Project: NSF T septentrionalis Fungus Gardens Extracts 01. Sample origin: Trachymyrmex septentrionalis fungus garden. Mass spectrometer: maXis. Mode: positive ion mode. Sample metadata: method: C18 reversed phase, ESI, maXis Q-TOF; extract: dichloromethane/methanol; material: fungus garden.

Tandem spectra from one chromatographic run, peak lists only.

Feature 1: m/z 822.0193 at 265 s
+++ [above 25% of base peak]: 358.032, 378.153, 545.115, 586.826, 592.017, 657.706, 670.010, 693.954, 715.138, 822.011. ++ [5-25%]: 296.094, 320.884, 321.155, 381.137, 475.235, 478.884, 515.983, 572.090.

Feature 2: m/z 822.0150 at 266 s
+++ [above 25% of base peak]: 822.008. ++ [5-25%]: 462.770, 486.199, 497.112, 499.162, 524.241, 538.961, 616.557, 623.076, 668.132, 677.084, 693.922, 704.994, 717.197, 729.910, 749.065, 751.947, 763.836.

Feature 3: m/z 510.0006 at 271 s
+++ [above 25% of base peak]: 229.072, 311.076, 326.313, 332.898, 333.199, 368.910, 373.048, 377.968, 382.002, 390.846, 395.478, 405.499, 424.473, 442.478, 488.998, 491.112, 498.497, 509.999.

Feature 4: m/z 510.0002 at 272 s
+++ [above 25% of base peak]: 245.059, 247.020, 294.129, 318.781, 331.220, 377.160, 385.250, 386.478, 395.482, 404.984, 424.471, 433.481, 435.201, 453.944, 491.177, 493.395, 498.495, 507.493.

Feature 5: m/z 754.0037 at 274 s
+++ [above 25% of base peak]: 711.954, 713.954. ++ [5-25%]: 187.112, 255.052, 292.920, 297.064, 335.916, 369.108, 407.195, 451.157, 454.855, 473.189, 512.312, 635.120, 639.198, 658.203, 663.090, 684.814.

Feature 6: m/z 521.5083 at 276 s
+++ [above 25% of base peak]: 264.996, 321.967, 386.475, 424.498, 432.055, 433.460, 442.977, 460.932, 498.505, 499.491, 519.340. ++ [5-25%]: 266.071, 368.979, 373.289, 414.471, 427.213, 431.505, 434.976.

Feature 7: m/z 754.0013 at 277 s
+++ [above 25% of base peak]: 711.957. ++ [5-25%]: 245.146, 293.149, 352.192, 353.149, 471.864, 482.205, 500.052, 516.254, 558.883, 564.887, 593.067, 594.750, 614.287, 669.187, 687.269, 712.959, 713.946.

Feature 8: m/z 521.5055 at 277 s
+++ [above 25% of base peak]: 189.163, 221.157, 238.934, 255.047, 269.126, 291.988, 321.977, 337.176, 342.922, 350.960, 353.124, 353.194, 354.211, 418.254, 420.969, 453.945, 463.110, 484.305.

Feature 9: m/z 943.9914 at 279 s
+++ [above 25% of base peak]: 943.993. ++ [5-25%]: 345.159, 368.967, 386.473, 425.476, 446.997, 454.132, 459.206, 480.499, 570.022, 584.850, 609.100, 620.870, 657.899, 669.138, 832.670, 887.867, 903.021.

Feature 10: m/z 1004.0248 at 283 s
+++ [above 25% of base peak]: 943.989. ++ [5-25%]: 383.004, 422.974, 467.198, 468.159, 476.536, 541.759, 594.296, 658.665, 665.082, 687.227, 712.696, 787.251, 827.441, 846.978, 855.066, 881.964, 944.998.

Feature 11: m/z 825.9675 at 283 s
+++ [above 25% of base peak]: 825.962. ++ [5-25%]: 195.138, 219.098, 219.143, 261.852, 353.199, 402.774, 506.927, 513.051, 541.720, 544.141, 568.694, 673.814, 694.935, 737.285, 747.001, 822.016, 823.001.

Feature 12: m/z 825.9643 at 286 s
+++ [above 25% of base peak]: 825.966. ++ [5-25%]: 208.108, 368.994, 397.383, 463.228, 509.316, 528.665, 539.166, 582.244, 615.620, 687.643, 690.652, 693.954, 694.936, 757.874, 792.267, 822.020, 823.011.

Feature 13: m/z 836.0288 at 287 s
+++ [above 25% of base peak]: 575.497, 576.498, 807.994, 836.031. ++ [5-25%]: 239.100, 277.161, 303.054, 314.274, 334.874, 387.179, 547.169, 611.703, 667.972, 714.887, 719.494, 736.140, 803.219, 808.991.

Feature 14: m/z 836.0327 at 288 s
+++ [above 25% of base peak]: 575.499, 797.578, 836.031. ++ [5-25%]: 278.977, 377.148, 394.896, 402.929, 409.007, 508.743, 561.232, 576.498, 581.054, 586.497, 647.101, 708.815, 735.979, 759.507, 807.990.

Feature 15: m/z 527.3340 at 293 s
+++ [above 25% of base peak]: 527.330. ++ [5-25%]: 287.121, 297.117, 337.076, 348.157, 357.202, 360.230, 370.971, 384.070, 386.664, 402.164, 433.208, 440.358, 452.135, 493.048, 525.111, 525.308, 525.356.

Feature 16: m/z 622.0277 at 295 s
+++ [above 25% of base peak]: 622.025. ++ [5-25%]: 295.112, 312.124, 314.145, 329.081, 359.205, 362.099, 364.155, 399.153, 416.913, 455.981, 477.976, 525.180, 540.005, 542.995, 558.033, 616.984, 619.351.

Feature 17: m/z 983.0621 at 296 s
+++ [above 25% of base peak]: 922.014. ++ [5-25%]: 279.146, 283.172, 387.123, 436.833, 460.981, 525.311, 544.416, 570.025, 658.671, 663.928, 664.817, 667.322, 671.703, 740.238, 745.403, 809.237, 962.382.

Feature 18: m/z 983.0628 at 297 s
+++ [above 25% of base peak]: 922.013. ++ [5-25%]: 423.366, 440.789, 450.495, 529.087, 597.986, 641.209, 674.692, 700.025, 749.495, 807.997, 812.022, 834.204, 860.025, 861.482, 893.053, 923.016, 964.305.

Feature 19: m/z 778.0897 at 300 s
+++ [above 25% of base peak]: 693.992. ++ [5-25%]: 272.132, 295.135, 382.993, 441.784, 500.260, 534.903, 543.205, 599.148, 614.567, 624.068, 637.422, 652.112, 658.067, 660.314, 676.124, 684.365, 746.997.

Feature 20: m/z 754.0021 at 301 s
+++ [above 25% of base peak]: 711.954, 713.954. ++ [5-25%]: 270.002, 284.848, 338.678, 412.821, 510.957, 532.150, 541.049, 558.280, 595.090, 609.837, 617.560, 629.217, 640.991, 644.200, 647.105, 712.972.

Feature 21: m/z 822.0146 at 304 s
+++ [above 25% of base peak]: 221.116, 255.958, 262.956, 303.194, 316.888, 332.824, 348.181, 541.314, 542.103, 543.866, 641.278, 650.811, 677.715, 681.110, 701.073, 744.185, 760.184, 822.022.

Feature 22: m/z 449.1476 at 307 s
+++ [above 25% of base peak]: 337.024. ++ [5-25%]: 205.043, 223.113, 264.886, 274.186, 314.124, 318.194, 322.216, 338.013, 339.039, 355.921, 393.089, 394.086, 406.987, 407.173, 432.284, 447.298. + [below 5%]: 199.148.

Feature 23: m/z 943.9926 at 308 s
+++ [above 25% of base peak]: 943.996. ++ [5-25%]: 325.276, 395.476, 461.257, 480.962, 481.481, 489.465, 559.252, 578.299, 611.752, 652.988, 676.784, 686.562, 691.777, 811.473, 826.911, 902.017, 928.459.

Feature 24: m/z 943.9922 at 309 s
+++ [above 25% of base peak]: 943.995. ++ [5-25%]: 184.055, 315.129, 350.008, 358.915, 364.165, 371.003, 391.463, 437.131, 440.080, 468.076, 480.465, 510.875, 567.161, 606.625, 771.429, 809.233, 832.949.

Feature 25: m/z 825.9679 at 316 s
+++ [above 25% of base peak]: 825.972. ++ [5-25%]: 199.060, 239.177, 264.922, 272.920, 322.985, 331.080, 404.992, 417.174, 566.512, 575.099, 579.321, 615.752, 661.988, 742.347, 747.489, 822.024, 823.025.

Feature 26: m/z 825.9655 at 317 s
+++ [above 25% of base peak]: 825.959. ++ [5-25%]: 181.091, 283.061, 311.985, 426.258, 429.143, 442.979, 497.312, 507.168, 526.780, 560.739, 565.314, 630.781, 667.023, 677.255, 807.575, 822.016, 823.014.

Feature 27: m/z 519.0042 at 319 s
+++ [above 25% of base peak]: 386.476, 395.482, 424.475, 433.477. ++ [5-25%]: 231.073, 362.171, 369.158, 427.098, 433.947, 442.488, 442.986, 463.285, 464.151, 480.489, 481.071, 484.199, 517.249, 517.348.

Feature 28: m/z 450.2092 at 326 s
+++ [above 25% of base peak]: 188.143, 330.170, 390.189, 450.210. ++ [5-25%]: 189.148, 210.833, 225.162, 235.144, 271.034, 298.830, 324.218, 324.962, 331.112, 332.175, 339.162, 367.168, 371.042, 391.196.

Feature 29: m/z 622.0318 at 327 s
+++ [above 25% of base peak]: 622.031. ++ [5-25%]: 241.091, 337.200, 343.025, 368.248, 369.841, 374.285, 404.779, 406.124, 430.194, 460.361, 478.761, 493.076, 505.042, 511.947, 519.159, 527.050, 565.023.

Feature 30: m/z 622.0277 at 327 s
+++ [above 25% of base peak]: 540.005, 622.026. ++ [5-25%]: 217.134, 361.027, 386.748, 427.100, 430.760, 439.183, 454.011, 455.983, 458.156, 492.203, 509.238, 511.272, 531.128, 537.134, 565.155, 579.253.

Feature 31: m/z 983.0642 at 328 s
+++ [above 25% of base peak]: 922.012, 923.018. ++ [5-25%]: 220.173, 277.069, 441.212, 470.014, 559.341, 564.214, 641.674, 671.234, 698.002, 736.838, 751.684, 763.325, 774.159, 801.238, 944.049, 981.270.

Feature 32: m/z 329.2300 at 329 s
+++ [above 25% of base peak]: 329.230. ++ [5-25%]: 209.118, 216.224, 237.107, 246.893, 275.131, 303.012. + [below 5%]: 295.194.

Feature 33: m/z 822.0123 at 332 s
+++ [above 25% of base peak]: 240.945, 503.023, 603.229, 822.015. ++ [5-25%]: 258.969, 304.160, 319.196, 368.858, 380.020, 541.724, 560.346, 587.058, 591.000, 591.079, 599.217, 623.440, 704.804, 752.987.

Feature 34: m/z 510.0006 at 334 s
+++ [above 25% of base peak]: 177.131, 230.126, 256.815, 262.093, 302.080, 337.268, 339.981, 343.962, 368.969, 394.957, 403.126, 424.471, 427.281, 442.488, 451.482, 491.293, 498.487, 507.327.

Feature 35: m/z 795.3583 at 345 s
+++ [above 25% of base peak]: 409.175. ++ [5-25%]: 304.196, 337.115, 343.010, 410.176, 411.186, 420.078, 486.074, 488.930, 511.579, 575.414, 589.817, 676.066, 676.632, 699.829, 710.177, 729.105, 737.393.

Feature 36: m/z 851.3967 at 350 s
+++ [above 25% of base peak]: 437.193, 438.196, 808.000. ++ [5-25%]: 809.004. + [below 5%]: 439.200, 675.983.

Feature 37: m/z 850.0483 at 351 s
+++ [above 25% of base peak]: 808.000. ++ [5-25%]: 437.193, 809.004. + [below 5%]: 438.193, 810.008, 810.041.

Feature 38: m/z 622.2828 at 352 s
+++ [above 25% of base peak]: 240.174, 502.233, 562.266, 622.278. ++ [5-25%]: 226.095, 242.174, 244.168, 257.220, 322.176, 342.083, 371.263, 382.198, 442.223, 443.223, 503.242, 504.238, 563.264, 578.149.

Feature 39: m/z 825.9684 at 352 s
+++ [above 25% of base peak]: 825.968. ++ [5-25%]: 261.183, 303.010, 317.085, 377.315, 510.721, 516.120, 545.330, 577.513, 581.161, 581.924, 583.941, 645.874, 689.309, 694.938, 769.437, 822.013, 823.013.

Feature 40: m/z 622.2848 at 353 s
+++ [above 25% of base peak]: 240.175, 502.244, 503.244, 562.267, 622.287. ++ [5-25%]: 182.122, 210.892, 222.156, 240.270, 263.162, 306.228, 320.186, 427.280, 482.168, 533.742, 563.272, 564.267, 565.255.

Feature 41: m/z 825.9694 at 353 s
+++ [above 25% of base peak]: 825.963. ++ [5-25%]: 258.936, 262.939, 264.964, 293.176, 311.965, 344.174, 405.027, 415.196, 435.353, 488.189, 506.425, 519.297, 526.830, 595.197, 612.073, 684.396, 808.507.

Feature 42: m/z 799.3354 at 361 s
+++ [above 25% of base peak]: 679.280, 739.305, 799.330. ++ [5-25%]: 173.093, 316.059, 331.139, 337.072, 338.267, 339.099, 339.209, 503.679, 561.093, 569.109, 619.252, 634.833, 635.023, 646.050, 740.324.

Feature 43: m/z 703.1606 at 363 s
+++ [above 25% of base peak]: 389.043, 407.057, 409.053. ++ [5-25%]: 266.190, 267.056, 337.101, 390.061, 391.042, 408.063. + [below 5%]: 183.115, 249.053, 285.071, 371.082, 372.082, 373.074, 392.044, 425.074, 426.246.

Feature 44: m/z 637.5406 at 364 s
+++ [above 25% of base peak]: 337.106, 337.273, 531.004, 635.325, 637.539. ++ [5-25%]: 203.142, 249.042, 283.047, 323.153, 333.089, 346.968, 354.079, 409.048, 424.480, 441.076, 507.792, 531.296, 581.146.

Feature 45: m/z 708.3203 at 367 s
+++ [above 25% of base peak]: 588.272, 708.318. ++ [5-25%]: 192.108, 251.170, 337.208, 360.057, 389.199, 395.101, 425.701, 454.017, 582.122, 589.274, 590.275, 594.278, 598.722, 609.252, 639.387, 648.305.

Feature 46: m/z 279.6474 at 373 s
+++ [above 25% of base peak]: 184.072, 207.065, 240.102, 241.104. ++ [5-25%]: 181.027, 203.166, 205.055, 213.128, 228.978, 236.112, 238.083, 263.035, 263.236.

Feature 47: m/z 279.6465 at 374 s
+++ [above 25% of base peak]: 184.073, 228.977, 240.100. ++ [5-25%]: 184.146, 185.076, 191.083, 198.052, 217.107, 218.815, 221.084, 224.109, 240.199, 251.082, 254.994, 260.234, 264.166, 272.854, 277.213.

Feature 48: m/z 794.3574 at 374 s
+++ [above 25% of base peak]: 734.329, 794.360. ++ [5-25%]: 292.203, 366.985, 383.237, 435.197, 469.330, 607.040, 636.707, 674.327, 675.005, 675.314, 691.007, 694.038, 735.319, 737.356. + [below 5%]: 412.242, 637.087.

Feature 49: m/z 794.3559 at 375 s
+++ [above 25% of base peak]: 734.335, 794.356. ++ [5-25%]: 313.284, 332.189, 353.240, 503.085, 507.283, 574.153, 579.212, 615.307, 647.288, 665.229, 671.140, 674.321, 693.065, 698.210, 723.800, 735.340.

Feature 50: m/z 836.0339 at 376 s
+++ [above 25% of base peak]: 575.501, 808.002, 836.034. ++ [5-25%]: 184.074, 211.170, 291.069, 458.337, 470.003, 492.342, 559.798, 591.070, 606.358, 666.847, 675.988, 679.824, 740.413, 774.367, 809.013.

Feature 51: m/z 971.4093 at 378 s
+++ [above 25% of base peak]: 911.418, 912.373, 971.410. ++ [5-25%]: 307.899, 387.098, 430.278, 432.526, 460.215, 460.522, 480.481, 542.312, 550.067, 701.152, 712.101, 785.365, 849.751, 923.008, 932.971.

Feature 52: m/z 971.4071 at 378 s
+++ [above 25% of base peak]: 971.412. ++ [5-25%]: 337.274, 416.262, 455.221, 457.220, 509.330, 512.488, 542.338, 580.397, 590.306, 623.010, 781.374, 786.657, 790.334, 881.075, 907.404, 912.379, 957.857.

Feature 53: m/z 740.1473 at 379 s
+++ [above 25% of base peak]: 184.072, 243.134, 280.148, 319.197, 337.206, 737.503. ++ [5-25%]: 203.007, 240.097, 241.102, 250.107, 289.152, 338.210, 407.221, 425.207, 430.114, 695.151, 721.096, 723.025.

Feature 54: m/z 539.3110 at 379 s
+++ [above 25% of base peak]: 483.248. ++ [5-25%]: 337.270, 484.255, 502.328, 509.770. + [below 5%]: 240.096, 339.225, 342.155, 442.481, 443.193, 459.881, 478.758, 480.479, 502.246, 503.259, 507.494, 511.014, 537.303.

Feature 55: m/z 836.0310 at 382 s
+++ [above 25% of base peak]: 575.500, 576.495, 834.391, 836.028. ++ [5-25%]: 291.080, 411.045, 474.206, 492.944, 508.590, 529.197, 563.934, 577.508, 616.342, 654.017, 679.155, 714.270, 778.765, 809.033.

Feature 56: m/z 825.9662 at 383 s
+++ [above 25% of base peak]: 825.965. ++ [5-25%]: 295.196, 329.875, 330.106, 357.168, 358.159, 368.254, 383.143, 493.790, 495.304, 497.172, 516.801, 572.487, 582.950, 728.772, 751.013, 759.041, 822.015.

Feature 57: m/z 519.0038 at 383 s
+++ [above 25% of base peak]: 184.075, 395.477, 424.478, 442.485. ++ [5-25%]: 192.108, 199.036, 313.289, 332.116, 337.100, 337.276, 377.962, 395.110, 438.152, 447.997, 480.482, 502.315, 507.498, 509.897.

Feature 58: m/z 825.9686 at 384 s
+++ [above 25% of base peak]: 825.967. ++ [5-25%]: 253.148, 297.029, 337.279, 338.710, 356.051, 363.109, 369.213, 469.243, 495.682, 542.249, 586.710, 658.929, 681.974, 684.437, 695.929, 707.267, 822.008.

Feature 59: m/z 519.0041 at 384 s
+++ [above 25% of base peak]: 184.072, 395.480. ++ [5-25%]: 185.085, 215.173, 258.110, 258.891, 289.221, 334.072, 368.712, 420.894, 424.466, 433.485, 442.492, 451.495, 451.991, 502.334, 503.131, 504.912.

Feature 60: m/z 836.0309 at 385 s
+++ [above 25% of base peak]: 575.504, 836.025. ++ [5-25%]: 238.837, 284.948, 475.040, 497.873, 515.324, 517.919, 533.208, 575.154, 576.497, 660.320, 662.382, 677.825, 808.002, 824.858, 832.982, 833.684.

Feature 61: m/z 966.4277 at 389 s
+++ [above 25% of base peak]: 966.430. ++ [5-25%]: 169.101, 243.119, 355.078, 563.470, 605.195, 651.312, 653.345, 719.499, 846.386, 871.609, 873.727, 906.004, 906.402, 907.418, 911.137, 921.991, 955.508.

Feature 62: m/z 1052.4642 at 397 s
+++ [above 25% of base peak]: 1052.468. ++ [5-25%]: 265.112, 370.289, 531.789, 555.718, 602.132, 643.537, 763.300, 784.270, 844.991, 877.081, 885.400, 924.020, 944.003, 964.931, 993.427, 998.537, 1048.073.

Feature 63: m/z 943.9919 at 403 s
+++ [above 25% of base peak]: 943.987. ++ [5-25%]: 191.189, 377.255, 443.160, 450.775, 456.361, 471.335, 473.189, 523.467, 575.494, 584.380, 666.635, 683.656, 771.262, 771.843, 775.105, 870.353, 888.446.

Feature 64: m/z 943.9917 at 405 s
+++ [above 25% of base peak]: 203.179, 205.160, 249.185, 409.348, 437.343, 943.993. ++ [5-25%]: 187.145, 189.163, 207.173, 295.249, 391.341, 410.349, 427.354, 428.363, 438.338, 455.355, 471.326, 473.200.

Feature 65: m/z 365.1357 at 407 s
+++ [above 25% of base peak]: 365.134. ++ [5-25%]: 174.129, 238.253, 243.098, 260.963, 284.300, 284.357, 309.053, 345.228, 353.161. + [below 5%]: 208.129, 319.132, 325.395.

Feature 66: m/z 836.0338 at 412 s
+++ [above 25% of base peak]: 365.134, 576.505, 836.030. ++ [5-25%]: 382.905, 404.189, 423.324, 494.232, 502.830, 575.507, 577.528, 579.287, 605.132, 703.874, 781.311, 796.297, 796.579, 797.910, 807.980.

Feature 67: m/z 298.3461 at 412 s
+++ [above 25% of base peak]: 298.345. ++ [5-25%]: 186.223. + [below 5%]: 184.201, 187.232, 223.144, 226.171, 234.907, 245.107, 253.196, 257.249, 258.137, 264.059, 294.861, 296.337.

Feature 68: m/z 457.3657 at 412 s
+++ [above 25% of base peak]: 457.361. ++ [5-25%]: 150.117, 213.164, 215.109, 215.167, 242.104, 252.194, 263.996, 279.063, 284.212, 299.918, 303.240, 333.957, 339.232, 349.851, 355.212, 439.279, 440.362.

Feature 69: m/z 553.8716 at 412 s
+++ [above 25% of base peak]: 188.104, 216.065, 264.908, 307.780, 323.156, 402.855, 419.219, 448.119, 449.006, 459.210, 493.273, 494.914, 516.143, 516.997, 518.314, 519.141, 541.274, 551.294.

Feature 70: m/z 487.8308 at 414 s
+++ [above 25% of base peak]: 189.039, 201.171, 213.155, 216.125, 223.149, 247.079, 300.190, 326.270, 398.086, 400.103, 403.719, 449.201, 451.325, 453.295, 466.271, 471.200, 479.248, 485.939.

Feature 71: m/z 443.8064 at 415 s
+++ [above 25% of base peak]: 191.137, 207.249, 209.142, 210.962, 215.176, 268.173, 289.686, 355.226, 359.183, 359.697, 377.325, 385.145, 387.163, 397.228, 399.953, 406.312, 421.261, 431.160.

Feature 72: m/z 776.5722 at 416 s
+++ [above 25% of base peak]: 221.141, 263.234, 589.506, 591.357, 693.996. ++ [5-25%]: 184.073, 195.117, 203.125, 237.134, 266.170, 342.057, 416.214, 483.708, 493.328, 571.119, 575.252, 620.887, 694.995.

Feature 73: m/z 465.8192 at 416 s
+++ [above 25% of base peak]: 167.085, 201.156, 266.181, 274.996, 283.108, 298.095, 299.208, 336.957, 364.975, 369.000, 371.257, 373.279, 382.708, 399.893, 401.253, 446.165, 447.356, 463.266.

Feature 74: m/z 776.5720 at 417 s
+++ [above 25% of base peak]: 177.113, 184.076, 265.163, 591.359, 693.983. ++ [5-25%]: 187.035, 195.000, 250.815, 285.015, 353.221, 361.230, 388.192, 401.070, 428.712, 459.267, 472.927, 501.390, 547.330.
